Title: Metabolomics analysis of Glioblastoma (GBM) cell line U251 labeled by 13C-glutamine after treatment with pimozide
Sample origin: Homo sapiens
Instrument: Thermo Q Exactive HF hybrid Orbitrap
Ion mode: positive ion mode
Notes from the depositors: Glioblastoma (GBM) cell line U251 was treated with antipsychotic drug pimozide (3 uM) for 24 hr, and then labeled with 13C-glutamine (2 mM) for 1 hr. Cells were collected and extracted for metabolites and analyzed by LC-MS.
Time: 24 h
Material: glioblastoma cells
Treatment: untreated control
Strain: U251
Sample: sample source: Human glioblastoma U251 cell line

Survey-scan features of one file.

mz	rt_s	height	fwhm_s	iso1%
135.002	98	9.4e5	1	-
162.076	98	7.9e5	1	-
144.102	98	4.4e5	1	-
744.077	98	1.1e6	1	-
372.543	98	1.1e6	1	-
233.076	98	1.1e6	1	-
198.037	98	1.0e6	1	-
250.129	98	9.7e5	1	-
203.102	98	8.4e5	1	-
444.030	98	8.0e5	1	-
231.097	98	7.5e5	1	-
300.120	98	7.5e5	1	-
325.042	98	7.1e5	1	-
145.097	98	6.9e5	1	-
255.058	98	6.4e5	1	-
73.078	98	6.2e5	1	-
607.975	98	2.9e5	1	-
263.087	98	1.0e6	1	-
178.053	98	1.0e6	1	-
163.042	98	8.3e5	1	-
134.044	98	8.2e5	1	-
351.096	98	8.1e5	1	-
675.102	98	7.1e5	1	-
217.129	98	5.8e5	1	-
246.127	98	5.0e5	1	-
262.175	98	2.9e5	1	-
813.889	99	1.1e6	0	-
542.067	99	1.0e6	1	-
246.144	99	8.4e5	1	-
301.168	99	7.5e5	1	-
139.050	99	4.7e5	1	-
152.070	99	3.2e5	2	-
63.253	99	9.5e5	1	-
61.011	99	3.7e5	1	-
377.201	99	3.2e5	1	-
77.646	99	1.2e6	0	-
93.252	99	1.0e6	1	-
160.665	99	6.2e5	1	-
288.203	99	9.3e5	1	-
77.147	99	4.7e5	1	-
162.022	99	9.0e5	1	-
333.082	99	6.9e5	2	-
125.447	99	6.1e5	1	-
233.058	99	1.1e6	1	-
76.406	99	1.1e6	1	-
131.016	99	5.5e5	1	-
110.020	99	4.3e5	2	-
647.188	99	3.1e5	1	-
291.063	99	3.0e5	1	-
70.065	100	1.1e6	10	-
362.009	100	1.0e6	1	-
60.081	100	6.4e5	23	-
79.699	100	5.7e5	1	-
653.127	100	5.7e5	1	-
334.085	100	5.2e5	1	-
357.070	100	1.2e6	2	-
193.143	100	8.1e5	2	-
156.076	100	8.0e5	2	-
368.027	100	5.5e5	2	-
74.477	100	5.4e5	1	-
76.896	100	4.0e5	1	-
290.080	100	3.9e5	1	-
681.114	100	2.2e5	1	-
123.080	100	8.6e5	9	-
306.092	100	8.5e5	2	-
233.101	100	5.0e5	1	-
135.101	100	2.9e5	3	-
82.537	100	2.7e5	3	-
389.178	100	2.2e5	1	-
383.991	100	2.1e5	1	-
74.060	100	7.7e5	11	-
171.149	100	5.0e5	275	-
88.058	100	4.5e5	9	-
259.113	100	3.4e5	1	-
131.118	100	2.6e5	4	-
210.170	100	2.2e5	2	-
106.050	100	2.0e5	4	-
397.985	100	1.9e5	1	-
193.120	100	1.8e5	3	-
90.055	100	6.8e5	10	-
141.958	100	5.8e5	11	-
173.984	100	4.1e5	6	-
80.049	100	3.3e5	5	-
88.075	100	2.7e5	3	-
76.039	100	2.2e5	4	-
172.133	100	2.1e5	3	-
137.071	100	1.9e5	15	-
144.102	100	1.8e5	2	-
83.060	100	1.7e5	2	-
110.071	100	1.5e5	2	-
309.137	100	1.0e6	2	-
246.096	100	6.7e5	1	-
84.044	100	5.9e5	19	-
197.001	100	5.8e5	6	-
224.114	100	5.0e5	2	-
182.985	100	4.3e5	12	-
203.223	100	3.4e5	2	-
280.091	100	2.9e5	2	-
379.052	100	2.8e5	1	-
390.009	100	2.7e5	1	-
